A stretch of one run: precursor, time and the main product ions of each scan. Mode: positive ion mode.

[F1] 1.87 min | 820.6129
strong (>30%): 184.0728
medium (5-30%): 95.0841 140.0726 146.9820 187.0922 326.7693 349.2429 615.5691 633.5789 717.5482 761.5487 763.5612 818.5973 820.6104

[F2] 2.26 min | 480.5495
strong (>30%): 480.5475
medium (5-30%): 150.1554 173.0753 178.1303 216.9299 239.1405 242.8468 279.1972 335.2474 337.0948 338.2351 391.3004 478.2584 478.5237

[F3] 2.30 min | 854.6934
strong (>30%): 184.0733
medium (5-30%): 185.0728 279.1567 724.5461 725.5670 738.5366 768.5755 794.6206 795.6194 798.6439 850.6652 851.6718 852.5131 854.7001

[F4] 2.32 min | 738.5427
strong (>30%): 184.0711
medium (5-30%): 86.0986 106.0729 133.9807 146.9847 164.9960 181.0255 185.0742 216.9235 306.2893 526.4888 532.9032 679.4619 683.4915

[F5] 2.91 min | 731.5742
strong (>30%): 184.0718 339.2891 340.2971
medium (5-30%): 97.1026 149.1360 185.0744 193.0458 209.1046 217.9376 265.3032 295.3165 337.2726 338.2924 490.6699

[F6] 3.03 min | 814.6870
strong (>30%): 184.0726
medium (5-30%): 86.0994 165.0906 206.8943 207.9952 233.0191 246.9339 336.9231 435.1036 481.0350 481.5540 605.5485 630.5464 811.6049

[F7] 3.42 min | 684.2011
strong (>30%): 167.0536 225.0418 239.0953 299.0585 355.0698 359.0271 418.9995 429.0870 431.0830
medium (5-30%): 221.0821 264.8502 285.0098 400.9782 419.9981

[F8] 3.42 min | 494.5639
strong (>30%): 494.5628
medium (5-30%): 163.0307 168.0307 184.8852 242.2857 242.8416 244.0527 253.0375 254.2976 256.2637 270.3086 319.1562 399.7916 409.0583

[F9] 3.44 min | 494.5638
strong (>30%): 494.5648
medium (5-30%): 160.0846 163.0181 171.0228 184.8881 212.0472 251.0500 256.2637 270.2831 271.2915 383.0347 416.9444 452.4784 484.1795

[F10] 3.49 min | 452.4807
strong (>30%): 452.4786
medium (5-30%): 88.0732 102.0892 111.0455 139.1141 148.8739 164.9985 172.0979 178.0050 219.0983 228.2321 270.1463 283.1162 326.3450

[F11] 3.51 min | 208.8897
strong (>30%): 150.0665
medium (5-30%): 55.0843 69.0474 85.9555 107.0599 109.0387 124.0829 137.0771 148.0865 149.0632 149.0850 151.0649 167.0939 190.1018

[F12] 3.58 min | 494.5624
strong (>30%): 494.5631
medium (5-30%): 242.2437 270.3109 452.4885
weak (<5%): 88.0826 104.0068 149.0655 162.0496 184.8915 240.2659 242.2823 270.2310 270.2793 369.9047

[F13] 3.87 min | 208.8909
strong (>30%): 124.0882 150.0658
medium (5-30%): 92.9869 111.0583 119.8550 123.0800 125.1133 147.1089 148.0840 149.0703 151.0663 164.1064 166.1653 170.1169

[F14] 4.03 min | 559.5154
strong (>30%): 559.5169
medium (5-30%): 51.0775 80.9552 134.9997 142.1268 148.0142 150.9282 158.9644 162.9947 176.0822 177.0146 184.8947 195.9653 233.0250

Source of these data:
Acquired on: maXis
Method: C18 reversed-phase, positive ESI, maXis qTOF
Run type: blank
Data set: Cross Sectional CF Sputum Samples
MassIVE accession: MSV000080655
